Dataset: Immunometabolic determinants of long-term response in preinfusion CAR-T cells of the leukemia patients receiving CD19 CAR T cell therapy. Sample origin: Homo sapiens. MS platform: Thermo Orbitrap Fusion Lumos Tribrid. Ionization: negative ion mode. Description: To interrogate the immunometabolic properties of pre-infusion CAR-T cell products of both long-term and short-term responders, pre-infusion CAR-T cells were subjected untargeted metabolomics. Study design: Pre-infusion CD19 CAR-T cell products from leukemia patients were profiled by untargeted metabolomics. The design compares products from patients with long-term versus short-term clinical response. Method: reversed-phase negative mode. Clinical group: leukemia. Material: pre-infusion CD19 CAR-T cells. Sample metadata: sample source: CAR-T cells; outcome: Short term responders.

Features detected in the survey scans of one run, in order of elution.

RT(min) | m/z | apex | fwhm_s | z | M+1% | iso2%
2.01 | 494.9257 | 8.7e4 | 8 | - | - | -
2.01 | 248.9648 | 8.1e4 | 10 | - | - | -
2.01 | 151.9639 | 7.9e4 | 10 | - | - | -
2.01 | 321.9075 | 7.6e4 | 9 | - | - | -
2.01 | 367.9158 | 6.7e4 | 12 | - | - | -
2.01 | 246.9593 | 6.6e4 | 8 | - | - | -
2.01 | 554.9738 | 6.2e4 | 8 | - | - | -
2.01 | 463.9959 | 6.0e4 | 8 | - | - | -
2.01 | 266.0341 | 6.0e4 | 8 | - | - | -
2.01 | 284.9416 | 5.7e4 | 8 | - | - | -
2.01 | 508.9204 | 5.2e4 | 7 | - | - | -
2.01 | 261.9183 | 5.1e4 | 10 | - | - | -
2.01 | 587.8980 | 5.1e4 | 8 | - | - | -
2.01 | 116.9214 | 5.1e4 | 20 | - | - | -
2.02 | 294.9703 | 4.1e5 | 8 | - | - | -
2.02 | 291.9672 | 3.7e5 | 10 | - | - | -
2.02 | 165.9877 | 3.6e5 | 10 | - | - | -
2.02 | 316.9526 | 3.2e5 | 10 | 1 | 12 | 19
2.02 | 345.9340 | 3.2e5 | 10 | 1 | 10 | -
2.02 | 112.0154 | 3.2e5 | 8 | - | - | -
2.02 | 442.0143 | 2.7e5 | 7 | - | - | -
2.02 | 289.9681 | 2.5e5 | 10 | - | - | -
2.02 | 456.0101 | 2.3e5 | 3 | 1 | 30 | -
2.02 | 177.0349 | 2.2e5 | 8 | - | - | -
2.02 | 201.6833 | 2.2e5 | 10 | - | - | -
2.02 | 435.0619 | 2.1e5 | 7 | - | - | -
2.02 | 543.9348 | 1.7e5 | 8 | - | - | -
2.02 | 692.9735 | 1.7e5 | 7 | 1 | 46 | -
2.02 | 499.9292 | 1.6e5 | 7 | - | - | -
2.02 | 161.9928 | 1.6e5 | 10 | - | - | -
2.02 | 447.0176 | 1.5e5 | 7 | 1 | 14 | 33
2.02 | 144.9906 | 1.5e5 | 7 | - | - | -
2.02 | 277.9679 | 1.4e5 | 8 | - | - | -
2.02 | 470.4653 | 1.4e5 | 7 | 2 | 55 | -
2.02 | 292.0135 | 1.4e5 | 7 | - | - | -
2.02 | 202.0517 | 1.3e5 | 8 | - | - | -
2.02 | 400.0195 | 1.3e5 | 7 | - | - | -
2.02 | 132.0386 | 1.3e5 | 7 | - | - | -
2.02 | 662.0442 | 1.2e5 | 7 | 1 | 41 | -
2.02 | 714.9556 | 1.2e5 | 7 | 1 | 49 | -
2.02 | 296.9705 | 1.2e5 | 9 | - | - | -
2.02 | 565.9166 | 1.1e5 | 7 | - | - | -
2.02 | 684.0258 | 1.0e5 | 7 | 1 | 40 | -
2.02 | 594.8980 | 1.0e5 | 8 | 1 | 33 | -
2.02 | 541.9863 | 9.5e4 | 7 | - | - | -
2.02 | 187.9729 | 8.5e4 | 10 | - | - | -
2.02 | 468.9996 | 8.0e4 | 7 | - | - | -
2.02 | 563.9681 | 7.9e4 | 7 | - | - | -
2.02 | 221.9772 | 6.9e4 | 9 | - | - | -
2.02 | 186.9861 | 6.1e4 | 7 | - | - | -
2.02 | 133.0448 | 6.1e4 | 4 | - | - | -
2.02 | 525.9240 | 5.4e4 | 7 | - | - | -
2.02 | 513.0056 | 5.3e4 | 3 | - | - | -
2.03 | 393.8877 | 3.7e5 | 11 | - | - | -
2.03 | 443.0031 | 2.3e5 | 8 | - | - | -
2.03 | 265.9674 | 2.0e5 | 10 | - | - | -
2.03 | 202.0551 | 1.7e5 | 12 | - | - | -
2.03 | 292.9562 | 1.7e5 | 10 | - | - | -
2.03 | 285.0149 | 1.6e5 | 10 | - | - | -
2.03 | 159.9771 | 1.6e5 | 10 | - | - | -
2.03 | 151.0555 | 1.2e5 | 7 | - | - | -
2.03 | 189.9808 | 1.0e5 | 8 | - | - | -
2.03 | 532.8978 | 1.0e5 | 9 | - | - | -
2.03 | 315.0045 | 9.3e4 | 10 | - | - | -
2.03 | 440.0151 | 7.8e4 | 7 | - | - | -
2.03 | 412.0737 | 7.4e4 | 7 | - | - | -
2.03 | 115.0313 | 7.3e4 | 8 | - | - | -
2.03 | 554.8795 | 7.0e4 | 9 | - | - | -
2.03 | 160.9849 | 6.9e4 | 11 | - | - | -
2.03 | 201.3514 | 6.6e4 | 6 | - | - | -
2.03 | 481.4566 | 6.4e4 | 7 | - | - | -
2.03 | 106.9439 | 6.2e4 | 20 | - | - | -
2.03 | 464.9849 | 6.2e4 | 7 | - | - | -
2.03 | 419.9338 | 6.0e4 | 7 | - | - | -
2.03 | 422.0017 | 6.0e4 | 7 | - | - | -
2.03 | 365.8927 | 5.8e4 | 9 | - | - | -
2.03 | 337.9859 | 5.4e4 | 7 | - | - | -
2.03 | 104.9284 | 5.3e4 | 10 | - | - | -
2.03 | 281.9383 | 5.2e4 | 9 | - | - | -
2.03 | 232.9704 | 5.2e4 | 7 | - | - | -
2.04 | 176.0285 | 1.3e5 | 8 | - | - | -
2.04 | 319.9105 | 1.2e5 | 9 | - | - | -
2.04 | 133.9978 | 1.1e5 | 10 | - | - | -
2.04 | 372.9420 | 7.1e4 | 7 | - | - | -
2.04 | 521.9111 | 5.7e4 | 8 | - | - | -
2.04 | 337.9523 | 5.6e4 | 10 | - | - | -
2.05 | 202.0962 | 2.6e5 | 10 | - | - | -
2.05 | 439.9844 | 2.5e5 | 7 | 1 | 19 | -
2.05 | 202.1096 | 7.1e4 | 14 | - | - | -
2.05 | 178.9176 | 5.1e4 | 9 | - | - | -
2.05 | 363.0358 | 1.2e5 | 11 | - | - | -
2.05 | 111.0091 | 1.1e5 | 8 | - | - | -
2.05 | 461.9665 | 7.4e4 | 6 | - | - | -
2.05 | 376.8852 | 6.4e4 | 10 | - | - | -
2.05 | 395.8881 | 6.0e4 | 10 | - | - | -
2.06 | 204.9739 | 9.5e4 | 10 | - | - | -
2.07 | 134.8950 | 4.2e5 | 15 | - | - | -
2.07 | 115.9209 | 4.1e5 | 60 | - | - | -
2.07 | 518.9028 | 3.5e5 | 9 | 1 | 31 | 11
2.07 | 202.4727 | 1.7e5 | 10 | 3 | 55 | -
2.07 | 372.4391 | 1.4e5 | 7 | - | - | -
2.07 | 295.9669 | 1.4e5 | 10 | - | - | -
2.07 | 103.9205 | 1.3e5 | 11 | - | - | -
2.07 | 271.9545 | 1.2e5 | 11 | - | - | -
2.07 | 239.9437 | 1.1e5 | 10 | - | - | -
2.07 | 383.8590 | 7.7e4 | 11 | - | - | -
2.07 | 481.9618 | 7.5e4 | 7 | 2 | 43 | -
2.07 | 409.0548 | 7.5e4 | 7 | - | - | -
2.07 | 201.0718 | 6.3e4 | 10 | - | - | -
2.07 | 586.8906 | 6.0e4 | 11 | - | - | -
2.07 | 434.8909 | 5.9e4 | 10 | - | - | -
2.07 | 596.8464 | 5.8e4 | 9 | - | - | -
2.07 | 408.9412 | 5.8e4 | 8 | - | - | -
2.07 | 457.0441 | 5.5e4 | 7 | - | - | -
2.07 | 135.8951 | 5.2e4 | 11 | - | - | -
2.08 | 201.3523 | 9.6e4 | 9 | - | - | -
2.08 | 202.0374 | 8.1e4 | 7 | - | - | -
2.08 | 202.1120 | 7.9e4 | 7 | - | - | -
2.08 | 149.9927 | 7.5e4 | 10 | - | - | -
2.08 | 133.0449 | 5.1e4 | 4 | - | - | -
2.09 | 294.9647 | 2.5e5 | 11 | - | - | -
2.09 | 122.0249 | 1.3e5 | 154 | - | - | -
2.10 | 349.8976 | 8.0e4 | 12 | - | - | -
2.11 | 410.8900 | 6.2e4 | 14 | - | - | -
2.12 | 289.9373 | 2.6e5 | 9 | - | - | -
2.12 | 350.9051 | 1.4e5 | 14 | - | - | -
2.12 | 387.8749 | 6.2e4 | 12 | - | - | -
2.12 | 155.8662 | 5.5e4 | 15 | - | - | -
2.13 | 438.8851 | 2.6e5 | 13 | 1 | 18 | -
2.13 | 118.9272 | 1.8e5 | 7 | - | - | -
2.13 | 202.0995 | 1.3e5 | 14 | - | - | -
2.13 | 202.0517 | 8.2e4 | 9 | - | - | -
2.13 | 255.8225 | 7.3e4 | 5 | - | - | -
2.13 | 257.8195 | 6.6e4 | 7 | - | - | -
2.13 | 428.8564 | 5.5e4 | 9 | - | - | -
2.15 | 116.9329 | 7.2e4 | 15 | - | - | -
2.16 | 144.9236 | 2.5e5 | 63 | - | - | -
2.17 | 116.9328 | 7.0e4 | 19 | - | - | -
2.17 | 202.1057 | 6.6e4 | 16 | - | - | -
2.18 | 202.0484 | 6.4e4 | 3 | - | - | -
2.18 | 170.8711 | 5.5e4 | 33 | - | - | -
2.19 | 118.9270 | 1.8e5 | 5 | - | - | -
2.19 | 129.9366 | 1.8e5 | 7 | - | - | -
2.19 | 219.8456 | 6.0e4 | 31 | - | - | -
2.20 | 119.9076 | 1.2e5 | 34 | - | - | -
2.20 | 163.8471 | 8.0e4 | 31 | - | - | -
2.21 | 125.8734 | 3.5e5 | 6 | - | - | -
2.23 | 209.8335 | 2.5e5 | 31 | - | - | -
2.24 | 261.8510 | 3.5e5 | 33 | 1 | 13 | -
2.24 | 114.9342 | 2.8e5 | 4 | - | - | -
2.24 | 162.8393 | 1.3e5 | 27 | - | - | -
2.24 | 160.8423 | 1.2e5 | 31 | - | - | -
2.24 | 146.9236 | 1.1e5 | 67 | - | - | -
2.24 | 342.8251 | 9.9e4 | 31 | - | - | -
2.24 | 219.8626 | 9.1e4 | 31 | - | - | -
2.24 | 161.8501 | 8.5e4 | 31 | - | - | -
2.25 | 127.8704 | 2.4e5 | 31 | - | - | -
2.25 | 241.8921 | 2.1e5 | 33 | - | - | -
2.25 | 199.9004 | 9.7e4 | 32 | - | - | -
2.25 | 410.8125 | 6.1e4 | 29 | - | - | -
2.26 | 112.9994 | 2.5e5 | 7 | - | - | -
2.26 | 137.8992 | 8.7e4 | 31 | - | - | -
2.28 | 135.9022 | 2.5e5 | 32 | - | - | -
2.28 | 118.9269 | 1.9e5 | 5 | - | - | -
2.28 | 136.9099 | 7.0e4 | 33 | - | - | -
2.28 | 217.9020 | 5.2e4 | 31 | - | - | -
2.29 | 251.8222 | 7.1e4 | 32 | - | - | -
2.29 | 132.8680 | 5.8e4 | 35 | - | - | -
2.30 | 215.9047 | 7.8e4 | 31 | - | - | -
2.30 | 303.9136 | 5.1e4 | 33 | - | - | -
2.32 | 118.9269 | 1.7e5 | 3 | - | - | -
2.32 | 297.8274 | 5.5e4 | 31 | - | - | -
2.33 | 180.8999 | 1.1e5 | 33 | - | - | -
2.33 | 329.8386 | 7.7e4 | 32 | - | - | -
2.33 | 194.9248 | 6.5e4 | 35 | - | - | -
2.34 | 227.8944 | 2.8e5 | 31 | - | - | -
2.34 | 197.9034 | 2.6e5 | 31 | - | - | -
2.34 | 157.8632 | 2.6e5 | 31 | - | - | -
2.34 | 114.9342 | 2.5e5 | 6 | - | - | -
2.34 | 159.8603 | 1.7e5 | 32 | - | - | -
2.34 | 309.8566 | 1.2e5 | 32 | - | - | -
2.36 | 202.0577 | 1.7e5 | 10 | - | - | -
2.37 | 540.0539 | 1.1e5 | 7 | - | - | -
2.38 | 112.9993 | 2.5e5 | 2 | - | - | -
2.39 | 118.9270 | 1.7e5 | 23 | - | - | -
2.39 | 227.9602 | 5.1e4 | 6 | - | - | -
2.40 | 272.9578 | 8.7e4 | 7 | - | - | -
2.41 | 114.9342 | 2.5e5 | 6 | - | - | -
2.41 | 196.0233 | 5.6e4 | 6 | - | - | -
2.42 | 205.9352 | 7.5e4 | 33 | - | - | -
2.42 | 129.0388 | 7.2e4 | 7 | - | - | -
2.43 | 187.8738 | 8.3e4 | 31 | - | - | -
2.44 | 129.9365 | 2.0e5 | 27 | - | - | -
2.44 | 202.0580 | 1.7e5 | 8 | - | - | -
2.44 | 101.9412 | 9.2e4 | 33 | - | - | -
2.46 | 202.0514 | 7.4e4 | 3 | - | - | -
2.46 | 189.8706 | 6.3e4 | 31 | - | - | -
2.46 | 469.7812 | 6.2e4 | 29 | - | - | -
2.46 | 237.9305 | 5.9e4 | 32 | - | - | -
2.47 | 173.9264 | 2.5e5 | 34 | - | - | -
2.47 | 500.7845 | 5.9e4 | 30 | - | - | -
2.49 | 213.8732 | 5.3e4 | 31 | - | - | -
2.50 | 202.0611 | 1.9e5 | 14 | - | - | -
2.50 | 378.7786 | 8.5e4 | 31 | - | - | -
2.50 | 498.7845 | 7.1e4 | 30 | - | - | -
2.50 | 116.9327 | 6.1e4 | 18 | - | - | -
2.51 | 114.9342 | 2.3e5 | 3 | - | - | -
2.51 | 285.9087 | 8.6e4 | 31 | - | - | -
2.51 | 356.8306 | 5.4e4 | 30 | - | - | -
2.52 | 350.8585 | 8.1e4 | 31 | - | - | -
2.52 | 158.9788 | 5.2e4 | 34 | - | - | -
2.53 | 174.9563 | 2.0e5 | 35 | - | - | -
2.53 | 488.8286 | 6.7e4 | 30 | - | - | -
2.53 | 202.4757 | 6.4e4 | 7 | - | - | -
2.53 | 143.9357 | 5.5e4 | 32 | - | - | -
2.55 | 239.9030 | 1.6e5 | 32 | - | - | -
2.55 | 112.9994 | 2.6e5 | 10 | - | - | -
2.55 | 223.9020 | 5.8e4 | 32 | - | - | -
2.56 | 233.9309 | 2.1e5 | 33 | - | - | -
2.56 | 116.9321 | 6.2e4 | 20 | - | - | -
2.57 | 420.8413 | 2.1e5 | 30 | - | - | -
2.57 | 375.8436 | 6.9e4 | 31 | - | - | -
2.57 | 336.8590 | 5.2e4 | 30 | - | - | -
2.58 | 112.9993 | 2.6e5 | 12 | - | - | -
2.58 | 198.9375 | 1.4e5 | 36 | - | - | -
2.58 | 229.8744 | 7.3e4 | 32 | - | - | -
2.59 | 202.0466 | 7.0e4 | 4 | - | - | -
2.59 | 209.9267 | 6.3e4 | 33 | - | - | -
2.60 | 102.9489 | 8.8e4 | 33 | - | - | -
2.60 | 179.9364 | 8.7e4 | 33 | - | - | -
2.61 | 307.8561 | 2.7e5 | 32 | - | - | -
2.61 | 252.9163 | 9.2e4 | 30 | - | - | -
2.61 | 257.9137 | 5.5e4 | 31 | - | - | -
2.61 | 148.9190 | 5.3e4 | 38 | - | - | -
2.61 | 242.8874 | 5.2e4 | 28 | - | - | -
2.66 | 450.8820 | 7.0e4 | 3 | - | - | -
2.67 | 255.9382 | 3.0e5 | 10 | - | - | -
2.67 | 202.0548 | 1.3e5 | 5 | - | - | -
2.67 | 202.0994 | 1.2e5 | 7 | - | - | -
2.67 | 257.9350 | 8.5e4 | 10 | - | - | -
2.68 | 222.9694 | 1.2e5 | 9 | - | - | -
2.68 | 179.0032 | 6.1e4 | 10 | - | - | -
2.69 | 189.0320 | 2.4e5 | 9 | - | - | -
2.70 | 201.6821 | 7.2e4 | 8 | - | - | -
2.70 | 243.9137 | 7.1e4 | 8 | - | - | -
2.70 | 272.9406 | 6.1e4 | 7 | - | - | -
2.71 | 287.0600 | 2.9e5 | 6 | - | - | -
2.71 | 202.0588 | 1.8e5 | 12 | - | - | -
2.71 | 241.9408 | 1.7e5 | 6 | - | - | -
2.71 | 261.9725 | 1.4e5 | 7 | - | - | -
2.71 | 305.0233 | 6.8e4 | 4 | - | - | -
2.71 | 212.9374 | 6.7e4 | 8 | - | - | -
2.71 | 204.9660 | 6.5e4 | 7 | 1 | 22 | -
2.71 | 267.0542 | 5.4e4 | 5 | - | - | -
2.71 | 637.9945 | 5.1e4 | 6 | 1 | 41 | 64
2.71 | 294.0123 | 3.6e5 | 5 | - | - | -
2.71 | 318.9974 | 3.5e5 | 6 | 1 | 9 | 51
2.71 | 285.8800 | 3.5e5 | 6 | 1 | 5 | 12
2.71 | 462.0234 | 3.3e5 | 6 | 1 | 27 | 5
2.71 | 471.9787 | 3.1e5 | 4 | 1 | 18 | 52
2.71 | 331.9844 | 2.9e5 | 6 | 1 | 13 | 29
2.71 | 260.9622 | 2.5e5 | 7 | 1 | 13 | -
2.71 | 516.9761 | 2.4e5 | 5 | 1 | 14 | -
2.71 | 615.0046 | 2.3e5 | 4 | 1 | 46 | 13
2.71 | 593.0224 | 2.2e5 | 4 | 1 | 25 | -
2.71 | 210.9402 | 2.2e5 | 8 | - | - | -
2.71 | 301.0111 | 1.8e5 | 5 | 1 | 9 | 16
2.71 | 281.0430 | 1.3e5 | 5 | - | - | -
2.71 | 396.9403 | 1.2e5 | 5 | - | - | -
2.71 | 808.3123 | 1.2e5 | 49 | - | - | -
2.71 | 353.9664 | 1.2e5 | 7 | - | - | -
2.71 | 249.9033 | 1.1e5 | 7 | - | - | -
2.71 | 421.0678 | 1.0e5 | 4 | - | - | -
2.71 | 539.9662 | 1.0e5 | 6 | 1 | 20 | 39
2.71 | 298.0115 | 9.6e4 | 5 | - | - | -
2.71 | 463.9202 | 8.9e4 | 7 | 1 | 20 | -
2.71 | 309.0420 | 8.7e4 | 6 | - | - | -
2.71 | 218.9745 | 8.1e4 | 8 | - | - | -
2.71 | 295.0197 | 8.1e4 | 5 | - | - | -
2.71 | 292.0131 | 8.0e4 | 5 | - | - | -
2.71 | 415.9667 | 7.9e4 | 6 | - | - | -
2.71 | 219.0211 | 7.2e4 | 5 | - | - | -
2.71 | 303.0251 | 7.2e4 | 6 | - | - | -
2.71 | 488.9815 | 7.1e4 | 5 | - | - | -
2.71 | 409.1118 | 7.0e4 | 4 | - | - | -
2.71 | 153.8687 | 6.7e4 | 9 | - | - | -
2.71 | 281.0521 | 6.6e4 | 5 | - | - | -
2.71 | 403.0948 | 6.5e4 | 4 | - | - | -
2.71 | 201.9987 | 6.4e4 | 10 | - | - | -
2.71 | 663.9454 | 6.4e4 | 4 | - | - | -
2.71 | 279.8906 | 6.2e4 | 6 | - | - | -
2.71 | 618.0127 | 6.1e4 | 4 | - | - | -
2.71 | 475.9745 | 5.7e4 | 4 | - | - | -
2.71 | 456.0071 | 5.6e4 | 5 | - | - | -
2.71 | 398.9407 | 5.6e4 | 6 | - | - | -
2.71 | 143.0264 | 5.3e4 | 8 | - | - | -
2.72 | 202.0901 | 3.2e5 | 45 | - | - | -
2.72 | 295.0014 | 2.5e5 | 5 | - | - | -
2.72 | 271.9328 | 1.6e5 | 8 | - | - | -
2.72 | 241.0032 | 1.2e5 | 7 | - | - | -
2.72 | 264.0718 | 1.2e5 | 5 | - | - | -
2.72 | 201.6846 | 1.1e5 | 7 | - | - | -
2.72 | 206.0213 | 8.3e4 | 8 | - | - | -
2.72 | 322.9933 | 7.1e4 | 6 | - | - | -
2.72 | 202.0433 | 6.9e4 | 4 | - | - | -
2.72 | 664.9518 | 5.3e4 | 4 | - | - | -
2.72 | 469.9834 | 5.2e4 | 4 | - | - | -
2.72 | 202.1085 | 5.1e4 | 11 | - | - | -
2.72 | 289.8968 | 5.1e4 | 7 | - | - | -
2.73 | 363.9953 | 1.4e5 | 8 | - | - | -
2.73 | 228.9769 | 8.2e4 | 8 | - | - | -
2.74 | 263.9715 | 1.2e5 | 9 | - | - | -
2.74 | 441.9382 | 8.2e4 | 7 | - | - | -
2.74 | 118.0253 | 5.3e4 | 2 | - | - | -
2.75 | 176.9795 | 2.1e5 | 9 | - | - | -
2.75 | 412.9353 | 2.0e5 | 7 | - | - | -
2.75 | 119.0321 | 1.8e5 | 5 | - | - | -
2.75 | 121.0517 | 1.2e5 | 6 | - | - | -
2.75 | 116.9313 | 7.1e4 | 9 | - | - | -
2.75 | 320.8946 | 6.0e4 | 8 | - | - | -
2.76 | 237.9719 | 2.1e5 | 9 | - | - | -
2.76 | 116.9325 | 7.5e4 | 23 | - | - | -
2.77 | 382.8946 | 2.3e5 | 5 | 1 | 10 | -
2.77 | 211.0136 | 9.1e4 | 5 | - | - | -
2.77 | 204.9961 | 8.4e4 | 9 | - | - | -
2.77 | 315.9493 | 8.3e4 | 10 | - | - | -
2.77 | 264.9601 | 7.5e4 | 6 | - | - | -
2.77 | 333.9544 | 5.7e4 | 5 | - | - | -
2.77 | 291.9827 | 5.7e4 | 4 | - | - | -
2.77 | 202.1060 | 5.6e4 | 3 | - | - | -
2.77 | 257.8192 | 5.3e4 | 10 | - | - | -
2.78 | 117.0194 | 3.0e5 | 6 | - | - | -
2.78 | 450.8820 | 7.7e4 | 4 | - | - | -
2.79 | 202.0504 | 9.3e4 | 4 | - | - | -
2.84 | 387.9849 | 3.8e5 | 5 | 1 | 12 | -
2.84 | 289.0679 | 2.9e5 | 5 | 1 | 11 | -
2.84 | 129.9365 | 1.9e5 | 71 | - | - | -
2.84 | 367.9273 | 1.5e5 | 6 | 1 | 14 | 59
2.84 | 279.0390 | 1.3e5 | 6 | 1 | 12 | 34
2.84 | 119.9076 | 8.6e4 | 58 | - | - | -
2.84 | 311.0499 | 6.3e4 | 5 | - | - | -
2.84 | 342.9873 | 6.1e4 | 5 | - | - | -
2.85 | 114.9342 | 2.2e5 | 66 | - | - | -
2.85 | 118.9270 | 1.5e5 | 25 | - | - | -
2.85 | 377.9561 | 1.5e5 | 5 | 1 | 14 | 33
2.88 | 144.9236 | 2.3e5 | 71 | - | - | -
2.88 | 233.9309 | 2.0e5 | 73 | 1 | 7 | -
2.88 | 241.8922 | 1.5e5 | 71 | - | - | -
2.88 | 163.8976 | 8.4e4 | 59 | - | - | -
2.88 | 342.8250 | 6.9e4 | 27 | - | - | -
2.88 | 350.8585 | 6.5e4 | 28 | - | - | -
2.89 | 199.9004 | 7.3e4 | 70 | - | - | -
2.90 | 205.9352 | 7.7e4 | 72 | - | - | -
2.90 | 143.9357 | 5.6e4 | 73 | - | - | -
2.91 | 123.9465 | 1.6e5 | 11 | - | - | -
2.91 | 202.0573 | 1.1e5 | 5 | - | - | -
2.91 | 180.8998 | 9.1e4 | 70 | - | - | -
2.92 | 125.8733 | 2.6e5 | 11 | - | - | -
2.92 | 227.8944 | 2.4e5 | 70 | - | - | -
2.92 | 127.8704 | 1.7e5 | 27 | - | - | -
2.92 | 192.9292 | 1.3e5 | 71 | - | - | -
2.92 | 309.8566 | 1.1e5 | 62 | - | - | -
2.92 | 187.9421 | 6.4e4 | 73 | - | - | -
2.92 | 469.7812 | 6.1e4 | 28 | - | - | -
2.92 | 201.6862 | 5.8e4 | 5 | - | - | -
2.92 | 500.7844 | 5.7e4 | 26 | - | - | -
2.93 | 261.8510 | 3.0e5 | 67 | - | - | -
2.94 | 378.7786 | 7.7e4 | 28 | - | - | -
2.94 | 237.9306 | 5.5e4 | 73 | - | - | -
2.94 | 161.8501 | 5.1e4 | 26 | - | - | -
2.95 | 197.9034 | 2.1e5 | 69 | - | - | -
2.95 | 157.8632 | 1.7e5 | 27 | - | - | -
2.95 | 146.9236 | 1.1e5 | 72 | - | - | -
2.95 | 122.8943 | 6.5e4 | 28 | - | - | -
2.95 | 329.8386 | 6.0e4 | 26 | - | - | -
2.96 | 307.8561 | 2.7e5 | 71 | - | - | -
2.96 | 215.9047 | 6.3e4 | 27 | - | - | -
2.96 | 356.8307 | 5.2e4 | 27 | - | - | -
2.99 | 231.9317 | 2.0e5 | 73 | - | - | -
2.99 | 194.9248 | 6.0e4 | 71 | - | - | -
3.00 | 101.9412 | 8.1e4 | 71 | - | - | -
3.00 | 209.9267 | 6.1e4 | 71 | - | - | -
3.00 | 223.9020 | 5.4e4 | 70 | - | - | -
3.01 | 125.8733 | 2.4e5 | 16 | - | - | -
3.01 | 179.9364 | 7.7e4 | 71 | - | - | -
3.01 | 219.8626 | 7.2e4 | 26 | - | - | -
3.02 | 285.9087 | 9.5e4 | 71 | - | - | -
3.02 | 229.8744 | 7.0e4 | 71 | - | - | -
3.02 | 187.8737 | 5.6e4 | 28 | - | - | -
3.05 | 252.9163 | 9.7e4 | 70 | - | - | -
3.06 | 135.9021 | 2.2e5 | 27 | - | - | -
3.06 | 420.8413 | 2.0e5 | 27 | 1 | 12 | -
3.06 | 123.9466 | 1.7e5 | 62 | - | - | -
3.06 | 159.8603 | 1.0e5 | 28 | - | - | -
3.07 | 137.8992 | 6.9e4 | 70 | - | - | -
3.07 | 498.7845 | 6.6e4 | 28 | - | - | -
3.11 | 202.0577 | 1.5e5 | 13 | - | - | -
3.11 | 488.8286 | 6.7e4 | 27 | - | - | -
3.11 | 242.8874 | 5.4e4 | 26 | - | - | -
3.17 | 102.9489 | 9.6e4 | 84 | - | - | -
